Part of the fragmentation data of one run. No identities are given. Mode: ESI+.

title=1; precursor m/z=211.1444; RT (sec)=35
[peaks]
picco 86.0975: 20
picco 98.0598: 19
picco 114.0779: 7
picco 143.0839: 7
picco 146.0038: 7
picco 154.0772: 6
picco 168.9672: 5
picco 175.9831: 3
picco 183.1562: 14
picco 191.9439: 7
picco 211.1462: 100
//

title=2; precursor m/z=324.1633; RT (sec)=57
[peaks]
picco 140.0828: 23
picco 164.0908: 23
picco 169.0876: 18
picco 176.9760: 19
picco 178.0887: 16
picco 183.1505: 17
picco 197.0914: 15
picco 200.1600: 28
picco 210.0898: 100
picco 212.1032: 16
picco 229.1516: 37
picco 247.0071: 18
picco 269.1565: 73
picco 272.1347: 31
picco 292.1765: 18
picco 299.0893: 21
picco 301.1616: 48
picco 311.1822: 15
//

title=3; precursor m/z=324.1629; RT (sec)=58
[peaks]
picco 84.9576: 16
picco 164.0918: 41
picco 167.1069: 11
picco 173.0452: 11
picco 183.1472: 12
picco 184.1195: 11
picco 209.1029: 14
picco 210.0904: 100
picco 214.1141: 10
picco 229.1532: 33
picco 232.1346: 10
picco 255.0471: 12
picco 258.8836: 13
picco 269.1622: 25
picco 272.1352: 48
picco 286.7515: 12
picco 292.1700: 18
picco 301.1592: 18
//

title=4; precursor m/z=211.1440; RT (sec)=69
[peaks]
picco 84.9510: 8
picco 86.0932: 4
picco 98.0585: 15
picco 99.0631: 8
picco 113.1074: 6
picco 114.0924: 10
picco 133.9749: 6
picco 138.1343: 16
picco 154.0745: 17
picco 155.0756: 17
picco 183.1472: 6
picco 183.1636: 6
picco 193.9004: 7
picco 211.1457: 100
//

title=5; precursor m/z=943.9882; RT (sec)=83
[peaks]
picco 155.9815: 5
picco 277.8132: 4
picco 302.8311: 4
picco 322.0949: 5
picco 466.6963: 4
picco 473.3720: 5
picco 494.2109: 5
picco 525.7395: 4
picco 525.8788: 4
picco 551.8589: 6
picco 570.2681: 7
picco 572.7917: 5
picco 598.9318: 7
picco 602.4934: 9
picco 741.9178: 5
picco 907.3943: 5
picco 924.1263: 5
picco 943.9909: 100
//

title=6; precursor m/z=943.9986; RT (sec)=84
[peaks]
picco 288.9663: 9
picco 303.8680: 5
picco 319.9291: 7
picco 356.0868: 6
picco 421.8088: 8
picco 477.9361: 6
picco 505.4663: 7
picco 586.9239: 7
picco 602.8438: 8
picco 706.5546: 7
picco 714.1761: 8
picco 720.8151: 6
picco 824.0959: 7
picco 833.6998: 6
picco 841.6642: 6
picco 903.0104: 5
picco 921.9678: 7
picco 943.9897: 100
//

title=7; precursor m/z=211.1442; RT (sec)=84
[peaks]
picco 85.9970: 5
picco 86.0952: 14
picco 114.0910: 6
picco 117.9991: 5
picco 138.1277: 11
picco 155.1596: 7
picco 166.1063: 7
picco 182.9980: 7
picco 183.0320: 5
picco 183.1507: 7
picco 192.1035: 10
picco 196.9164: 5
picco 211.1454: 100
//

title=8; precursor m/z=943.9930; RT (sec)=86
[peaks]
picco 361.0269: 6
picco 392.2689: 5
picco 437.0898: 7
picco 487.3043: 6
picco 499.0020: 6
picco 506.7865: 6
picco 507.5006: 8
picco 516.9001: 7
picco 584.2416: 6
picco 646.2916: 6
picco 647.7972: 7
picco 667.6448: 5
picco 682.0180: 7
picco 704.1020: 5
picco 714.7755: 7
picco 716.8548: 6
picco 784.3661: 6
picco 943.9965: 100
//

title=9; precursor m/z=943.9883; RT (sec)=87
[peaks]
picco 80.9461: 10
picco 132.9894: 7
picco 158.9992: 6
picco 322.8270: 7
picco 375.6528: 9
picco 427.4735: 7
picco 444.9828: 6
picco 486.6800: 6
picco 552.0112: 7
picco 578.8131: 9
picco 625.9449: 7
picco 629.9635: 7
picco 701.4427: 8
picco 704.7324: 7
picco 750.7670: 6
picco 779.8737: 8
picco 840.9168: 10
picco 943.9910: 100
//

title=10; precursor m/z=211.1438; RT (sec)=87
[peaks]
picco 86.0948: 14
picco 100.0762: 9
picco 102.9846: 9
picco 123.0433: 8
picco 127.0386: 7
picco 127.0867: 8
picco 128.9312: 6
picco 138.1314: 13
picco 139.1325: 6
picco 145.0493: 6
picco 154.0778: 11
picco 155.1266: 7
picco 156.0089: 4
picco 158.0167: 7
picco 165.1377: 9
picco 183.1538: 10
picco 201.0007: 5
picco 211.1404: 100
//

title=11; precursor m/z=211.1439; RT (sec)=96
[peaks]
picco 86.0058: 5
picco 86.0979: 15
picco 98.0601: 4
picco 113.0692: 4
picco 114.0917: 7
picco 116.0948: 3
picco 125.0555: 5
picco 125.9857: 4
picco 143.9930: 5
picco 144.0123: 7
picco 154.0734: 8
picco 155.1471: 5
picco 168.9235: 3
picco 183.1517: 9
picco 185.1671: 7
picco 198.0033: 4
picco 205.0442: 3
picco 211.1454: 100
//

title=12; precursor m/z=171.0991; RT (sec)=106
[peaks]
picco 84.9612: 19
picco 88.9516: 5
picco 108.9887: 6
picco 114.0405: 6
picco 115.1175: 5
picco 129.9987: 9
picco 132.0056: 8
picco 136.0264: 7
picco 148.0218: 6
picco 171.0985: 100
//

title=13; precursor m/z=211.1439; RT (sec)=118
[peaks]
picco 84.9586: 9
picco 86.0946: 26
picco 90.9470: 5
picco 112.0467: 6
picco 113.0579: 6
picco 125.9837: 7
picco 138.1242: 7
picco 139.0919: 8
picco 145.9280: 12
picco 154.0745: 24
picco 156.1844: 4
picco 183.1463: 11
picco 208.0743: 7
picco 211.1463: 100
//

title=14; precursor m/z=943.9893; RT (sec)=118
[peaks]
picco 203.0799: 10
picco 250.8437: 9
picco 362.0638: 9
picco 365.8956: 7
picco 376.8750: 10
picco 410.8291: 8
picco 439.4146: 10
picco 444.1119: 7
picco 458.8325: 8
picco 518.9024: 7
picco 550.8318: 7
picco 573.9498: 10
picco 598.8406: 14
picco 611.0630: 11
picco 624.2936: 7
picco 825.9905: 9
picco 829.1356: 11
picco 943.9976: 100
//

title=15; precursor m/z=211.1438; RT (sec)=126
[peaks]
picco 84.9610: 4
picco 86.0962: 6
picco 98.0535: 6
picco 114.0882: 6
picco 127.0853: 10
picco 131.9299: 4
picco 138.1256: 9
picco 155.0737: 8
picco 167.0138: 5
picco 178.9154: 6
picco 183.1465: 18
picco 186.0288: 5
picco 211.1458: 100
//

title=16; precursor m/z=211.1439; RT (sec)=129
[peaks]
picco 84.9574: 11
picco 86.0944: 21
picco 86.9533: 8
picco 95.0734: 7
picco 114.0885: 8
picco 115.0951: 7
picco 125.9853: 7
picco 138.1253: 16
picco 139.1318: 11
picco 149.0466: 8
picco 152.0232: 14
picco 154.0724: 24
picco 155.1542: 21
picco 164.9839: 11
picco 185.0307: 11
picco 187.0813: 13
picco 192.0801: 14
picco 211.1458: 100
//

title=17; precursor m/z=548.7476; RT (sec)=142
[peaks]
picco 84.0427: 44
picco 101.0689: 25
picco 173.1420: 14
picco 181.0928: 18
picco 183.1496: 23
picco 199.1246: 18
picco 213.0857: 15
picco 216.9942: 17
picco 226.0810: 28
picco 229.1522: 100
picco 230.1625: 14
picco 241.0860: 40
picco 419.1846: 20
picco 483.1750: 25
picco 500.1986: 16
picco 502.2377: 17
picco 527.9870: 15
picco 547.2433: 16
//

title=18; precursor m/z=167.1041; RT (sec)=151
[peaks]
picco 84.9588: 18
picco 84.9750: 7
picco 86.9736: 5
picco 115.9558: 4
picco 120.0768: 5
picco 120.9617: 8
picco 121.1021: 7
picco 124.0834: 6
picco 125.9883: 5
picco 136.0532: 7
picco 143.9258: 5
picco 152.0706: 5
picco 167.1040: 100
//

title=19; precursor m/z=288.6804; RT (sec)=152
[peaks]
picco 86.0906: 11
picco 93.0457: 11
picco 110.0728: 100
picco 110.9713: 8
picco 111.0727: 12
picco 116.0702: 22
picco 144.9638: 11
picco 178.1360: 19
picco 199.9678: 7
picco 206.1281: 9
picco 216.1185: 11
picco 223.1559: 17
picco 225.1693: 7
picco 229.0896: 8
picco 243.9672: 7
picco 251.1463: 26
picco 255.0688: 15
picco 265.0241: 10
//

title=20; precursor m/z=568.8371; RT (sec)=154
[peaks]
picco 84.0817: 15
picco 86.0975: 10
picco 129.0999: 38
picco 130.0638: 8
picco 181.1232: 8
picco 209.0937: 8
picco 213.0791: 11
picco 228.1658: 22
picco 230.1136: 100
picco 231.1071: 10
picco 241.1083: 9
picco 291.1663: 8
picco 307.0462: 8
picco 330.1987: 8
picco 428.6516: 10
picco 431.9703: 9
picco 438.7964: 12
picco 453.9536: 11
//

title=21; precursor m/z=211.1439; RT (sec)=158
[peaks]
picco 84.9557: 4
picco 86.0939: 32
picco 97.0673: 6
picco 98.0614: 11
picco 99.9872: 6
picco 123.0891: 4
picco 124.8342: 4
picco 125.0598: 4
picco 125.9847: 9
picco 138.1227: 5
picco 143.9956: 6
picco 146.9942: 5
picco 155.1510: 4
picco 158.9682: 6
picco 183.1418: 11
picco 192.9357: 6
picco 211.1458: 100
//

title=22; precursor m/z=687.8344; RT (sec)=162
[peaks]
picco 86.0956: 15
picco 101.0769: 12
picco 162.0912: 14
picco 179.0828: 12
picco 185.0896: 26
picco 212.0999: 24
picco 212.1221: 12
picco 217.0781: 22
picco 223.0572: 12
picco 224.0649: 15
picco 229.1532: 100
picco 237.0851: 15
picco 259.9814: 13
picco 305.0181: 12
picco 420.1590: 16
picco 440.2490: 31
picco 534.2020: 16
picco 667.7939: 14
//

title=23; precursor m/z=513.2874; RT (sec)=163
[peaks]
picco 120.0827: 26
picco 122.0985: 12
picco 159.0186: 11
picco 195.1146: 13
picco 199.1427: 39
picco 210.0981: 12
picco 217.1401: 15
picco 227.1060: 14
picco 245.1133: 100
picco 246.1212: 17
picco 278.1864: 15
picco 292.1632: 12
picco 296.1968: 13
picco 340.1450: 12
picco 455.2615: 31
picco 456.2477: 15
picco 473.2850: 12
picco 489.5276: 12
//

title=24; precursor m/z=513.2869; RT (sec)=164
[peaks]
picco 101.0744: 11
picco 120.0826: 18
picco 171.1488: 18
picco 172.1501: 16
picco 199.1387: 10
picco 200.1507: 9
picco 217.1343: 20
picco 227.0977: 10
picco 233.1707: 9
picco 245.1104: 100
picco 267.0876: 10
picco 292.1625: 15
picco 317.1268: 11
picco 318.9962: 9
picco 343.1715: 10
picco 385.1510: 10
picco 470.1920: 11
picco 504.7110: 9
//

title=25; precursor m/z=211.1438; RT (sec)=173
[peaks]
picco 84.9590: 7
picco 86.0979: 18
picco 116.0032: 7
picco 128.0845: 7
picco 136.0537: 6
picco 138.1288: 26
picco 155.0060: 6
picco 169.1657: 5
picco 170.1906: 8
picco 171.9683: 5
picco 175.0060: 7
picco 180.0697: 7
picco 183.1562: 7
picco 186.9626: 7
picco 194.1323: 5
picco 201.0620: 8
picco 211.1477: 100
//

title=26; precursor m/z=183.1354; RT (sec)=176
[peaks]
picco 86.0965: 6
picco 97.9645: 6
picco 110.0923: 7
picco 113.9633: 13
picco 114.9359: 8
picco 117.9395: 4
picco 118.9401: 10
picco 131.9783: 8
picco 141.9557: 22
picco 155.1299: 6
picco 159.9418: 8
picco 159.9648: 6
picco 178.9803: 5
picco 183.1350: 100
//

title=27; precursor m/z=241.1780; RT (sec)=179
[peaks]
picco 115.0386: 11
picco 136.1071: 11
picco 138.9884: 11
picco 156.0629: 11
picco 176.9366: 15
picco 177.0468: 8
picco 181.9897: 9
picco 190.0811: 14
picco 192.8884: 10
picco 194.1847: 6
picco 199.0965: 13
picco 210.0822: 9
picco 241.1788: 100
//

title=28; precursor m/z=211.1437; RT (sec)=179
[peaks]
picco 84.9610: 16
picco 86.0944: 20
picco 93.0615: 6
picco 97.0648: 7
picco 97.9913: 10
picco 98.0448: 7
picco 98.0618: 10
picco 125.1311: 11
picco 127.0896: 7
picco 137.0957: 8
picco 138.1284: 8
picco 154.0684: 13
picco 158.9006: 7
picco 164.0731: 8
picco 164.9968: 9
picco 170.0145: 11
picco 188.0588: 11
picco 211.1455: 100
//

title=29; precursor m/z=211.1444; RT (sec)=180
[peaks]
picco 86.0934: 17
picco 98.0585: 17
picco 107.0836: 8
picco 114.0909: 8
picco 125.9829: 7
picco 128.0609: 6
picco 138.1214: 7
picco 154.0720: 9
picco 155.0830: 9
picco 182.1192: 9
picco 183.1491: 20
picco 185.1091: 6
picco 185.1576: 13
picco 195.0894: 11
picco 195.1288: 12
picco 197.1361: 9
picco 200.9883: 12
picco 211.1473: 100
//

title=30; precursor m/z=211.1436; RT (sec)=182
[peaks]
picco 86.0941: 23
picco 98.0582: 10
picco 99.0583: 6
picco 114.0919: 7
picco 116.0032: 4
picco 131.9315: 8
picco 138.1268: 7
picco 151.0435: 5
picco 154.0756: 23
picco 164.0779: 9
picco 177.0123: 8
picco 183.1513: 16
picco 186.9597: 7
picco 186.9854: 7
picco 193.1233: 5
picco 200.0844: 7
picco 206.0383: 6
picco 211.1457: 100
//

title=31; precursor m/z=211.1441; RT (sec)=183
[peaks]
picco 86.0979: 31
picco 86.9681: 8
picco 99.9722: 7
picco 117.9901: 4
picco 145.0941: 5
picco 146.9977: 4
picco 154.0774: 5
picco 156.1568: 6
picco 183.1450: 11
picco 187.0323: 4
picco 194.1149: 8
picco 197.1166: 4
picco 211.1413: 100
//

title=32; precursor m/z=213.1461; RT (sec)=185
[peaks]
picco 84.9587: 5
picco 125.9902: 5
picco 131.9307: 5
picco 140.1414: 4
picco 148.9756: 4
picco 149.0571: 4
picco 167.0117: 5
picco 167.1069: 4
picco 168.9852: 4
picco 184.1579: 5
picco 186.1619: 3
picco 190.9638: 5
picco 191.0991: 7
picco 197.1100: 2
picco 213.1469: 100
//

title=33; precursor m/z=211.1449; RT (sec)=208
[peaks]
picco 99.0922: 7
picco 114.0916: 15
picco 126.0836: 11
picco 141.0311: 12
picco 154.0677: 9
picco 155.0811: 9
picco 176.9826: 7
picco 182.1041: 8
picco 183.1450: 11
picco 211.1459: 100
//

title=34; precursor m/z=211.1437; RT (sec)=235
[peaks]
picco 86.1010: 10
picco 88.0941: 4
picco 98.0606: 5
picco 102.9728: 9
picco 127.9341: 3
picco 128.9886: 8
picco 143.9754: 3
picco 151.9215: 4
picco 152.9464: 5
picco 153.0226: 7
picco 168.9577: 6
picco 170.9960: 4
picco 175.9471: 3
picco 181.1207: 3
picco 183.1485: 10
picco 184.1228: 3
picco 187.0353: 4
picco 211.1455: 100
//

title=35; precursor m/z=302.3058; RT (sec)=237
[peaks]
picco 102.0902: 66
picco 106.0847: 100
picco 107.0063: 43
picco 148.9906: 43
picco 165.0446: 68
picco 176.0297: 64
picco 182.8739: 38
picco 237.1444: 36
picco 239.8798: 34
picco 253.1495: 40
picco 256.9939: 23
picco 258.2861: 36
picco 264.1010: 38
//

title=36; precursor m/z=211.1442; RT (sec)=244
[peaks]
picco 85.0631: 10
picco 86.0978: 12
picco 98.0565: 6
picco 114.0980: 16
picco 126.0524: 13
picco 126.0956: 10
picco 134.9409: 11
picco 154.0722: 22
picco 155.0785: 9
picco 158.9676: 8
picco 171.1049: 7
picco 183.1538: 12
picco 211.1455: 100
//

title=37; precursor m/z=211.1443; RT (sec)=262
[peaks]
picco 84.0441: 6
picco 86.0612: 11
picco 87.0972: 8
picco 114.0890: 16
picco 139.0045: 7
picco 151.0427: 5
picco 185.1571: 10
picco 199.0267: 8
picco 211.1466: 100
//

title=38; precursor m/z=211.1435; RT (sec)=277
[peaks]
picco 86.0995: 18
picco 98.0619: 5
picco 109.0266: 7
picco 123.9843: 6
picco 124.0782: 5
picco 125.9854: 10
picco 130.9949: 5
picco 152.9737: 8
picco 165.9622: 4
picco 183.1443: 3
picco 184.1559: 3
picco 186.9320: 5
picco 193.1158: 5
picco 211.1458: 100
//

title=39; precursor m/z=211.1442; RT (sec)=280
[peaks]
picco 86.0951: 14
picco 154.0794: 8
picco 177.1680: 8
picco 183.1452: 10
picco 185.0406: 9
picco 195.1096: 5
picco 211.1463: 100
//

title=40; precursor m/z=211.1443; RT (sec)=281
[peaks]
picco 82.0651: 7
picco 84.9674: 8
picco 86.0993: 16
picco 149.0711: 11
picco 154.0800: 9
picco 155.1229: 12
picco 206.9800: 5
picco 211.1456: 100
//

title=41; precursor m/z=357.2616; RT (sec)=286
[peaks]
picco 84.9589: 7
picco 85.0422: 7
picco 93.0676: 7
picco 158.9627: 6
picco 220.9395: 8
picco 238.9821: 12
picco 259.1114: 9
picco 269.9912: 11
picco 271.0992: 9
picco 272.0125: 8
picco 279.1297: 8
picco 301.0840: 7
picco 309.0720: 7
picco 309.1435: 10
picco 325.3663: 11
picco 337.0125: 6
picco 352.8917: 7
picco 357.2594: 100
//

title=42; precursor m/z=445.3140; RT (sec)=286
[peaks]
picco 182.9967: 5
picco 201.9181: 5
picco 247.0175: 6
picco 285.1165: 4
picco 286.9109: 5
picco 297.7966: 6
picco 298.9532: 9
picco 298.9799: 5
picco 331.3920: 6
picco 355.9319: 8
picco 362.8882: 6
picco 371.4591: 11
picco 393.0197: 4
picco 399.0933: 4
picco 400.1039: 6
picco 406.1059: 4
picco 412.7304: 5
picco 445.3124: 100
//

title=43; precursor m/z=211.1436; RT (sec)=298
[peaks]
picco 84.9586: 9
picco 86.0971: 13
picco 87.1014: 15
picco 98.0593: 26
picco 99.0594: 7
picco 99.0806: 11
picco 100.0777: 12
picco 118.9217: 7
picco 118.9558: 4
picco 123.0566: 10
picco 136.9929: 7
picco 154.0648: 8
picco 157.1303: 5
picco 161.1346: 8
picco 170.9107: 6
picco 183.1546: 10
picco 202.0658: 7
picco 211.1414: 100
//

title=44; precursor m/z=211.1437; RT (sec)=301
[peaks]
picco 86.0948: 29
picco 97.0618: 10
picco 97.9920: 13
picco 98.0607: 5
picco 98.9124: 9
picco 111.0826: 4
picco 114.0888: 8
picco 127.0850: 7
picco 137.1138: 8
picco 138.1215: 7
picco 175.0984: 9
picco 184.9616: 13
picco 191.9456: 8
picco 211.1457: 100
//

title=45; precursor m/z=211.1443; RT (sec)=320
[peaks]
picco 81.0698: 5
picco 86.0961: 5
picco 87.0989: 6
picco 98.0606: 9
picco 129.0639: 5
picco 131.9292: 4
picco 137.1349: 4
picco 138.1285: 9
picco 139.1310: 6
picco 140.1189: 10
picco 155.1268: 7
picco 155.1479: 7
picco 159.9925: 4
picco 177.0547: 7
picco 183.1550: 9
picco 187.0378: 6
picco 188.9606: 5
picco 211.1458: 100
//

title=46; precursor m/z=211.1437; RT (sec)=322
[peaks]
picco 86.0963: 6
picco 123.0684: 7
picco 129.9776: 7
picco 136.0058: 10
picco 170.9552: 5
picco 183.1511: 15
picco 209.1219: 5
picco 211.1470: 100
//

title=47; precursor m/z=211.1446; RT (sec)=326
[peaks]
picco 85.1002: 8
picco 86.0975: 29
picco 115.0505: 14
picco 127.0789: 9
picco 129.9337: 12
picco 138.1229: 9
picco 147.0802: 9
picco 153.0791: 15
picco 153.1471: 8
picco 154.0704: 8
picco 168.1142: 8
picco 183.1450: 10
picco 211.1455: 100
//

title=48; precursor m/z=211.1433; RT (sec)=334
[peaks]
picco 76.9268: 10
picco 84.9606: 17
picco 86.0938: 19
picco 97.0705: 15
picco 98.0585: 9
picco 114.0880: 8
picco 127.0892: 7
picco 140.9492: 11
picco 152.8871: 9
picco 169.0688: 9
picco 170.0794: 10
picco 183.0040: 9
picco 184.1464: 9
picco 194.1166: 7
picco 195.1246: 12
picco 211.1414: 100
//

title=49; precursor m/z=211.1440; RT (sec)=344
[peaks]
picco 76.9246: 60
picco 87.0993: 58
picco 114.0919: 38
picco 143.9711: 52
picco 151.0470: 48
picco 154.0678: 54
picco 165.0828: 100
picco 166.1123: 73
picco 187.1094: 38
//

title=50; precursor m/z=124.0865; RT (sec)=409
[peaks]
picco 102.9525: 9
picco 106.0731: 5
picco 107.0627: 5
picco 108.0620: 9
picco 124.0881: 100
//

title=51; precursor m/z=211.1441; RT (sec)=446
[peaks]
picco 86.1070: 15
picco 98.0600: 14
picco 113.0622: 10
picco 114.0868: 9
picco 119.0955: 12
picco 135.0892: 9
picco 139.1210: 5
picco 155.1531: 11
picco 164.0878: 13
picco 170.1560: 9
picco 211.1470: 100
//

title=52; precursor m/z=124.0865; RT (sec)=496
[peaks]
picco 84.0628: 3
picco 124.0865: 100
//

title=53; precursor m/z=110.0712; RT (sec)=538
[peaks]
picco 78.9979: 38
picco 88.0042: 57
picco 89.0021: 6
picco 93.0019: 10
picco 97.0085: 8
picco 98.0007: 11
picco 100.0114: 21
picco 107.0140: 8
picco 110.0728: 100
//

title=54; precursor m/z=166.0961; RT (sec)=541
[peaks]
picco 83.0561: 11
picco 84.0336: 7
picco 109.0716: 11
picco 120.0792: 61
picco 122.0786: 8
picco 122.0933: 10
picco 124.0561: 19
picco 124.0871: 52
picco 125.0795: 8
picco 126.0675: 16
picco 139.1064: 6
picco 147.0212: 11
picco 148.0901: 15
picco 150.0628: 8
picco 166.0997: 100
//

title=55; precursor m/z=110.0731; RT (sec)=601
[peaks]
picco 77.0009: 6
picco 77.9989: 13
picco 79.0006: 22
picco 82.9974: 7
picco 83.9967: 5
picco 86.0105: 11
picco 87.0047: 43
picco 88.0056: 100
picco 89.0038: 10
picco 90.9872: 9
picco 91.9902: 11
picco 96.0107: 19
picco 97.0112: 76
picco 98.0037: 16
picco 99.0058: 7
picco 100.9416: 6
picco 106.0191: 10
picco 110.0705: 36
//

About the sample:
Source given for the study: Homo sapiens
Mass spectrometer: maXis
Setting: aerobic
Method: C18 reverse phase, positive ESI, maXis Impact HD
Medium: brain heart infusion broth
Strain: Staphylococcus epidermidis NIH04008
Extract: SPE, 100% methanol elution
Material: culture supernatant
Dataset: HMP cultures full set
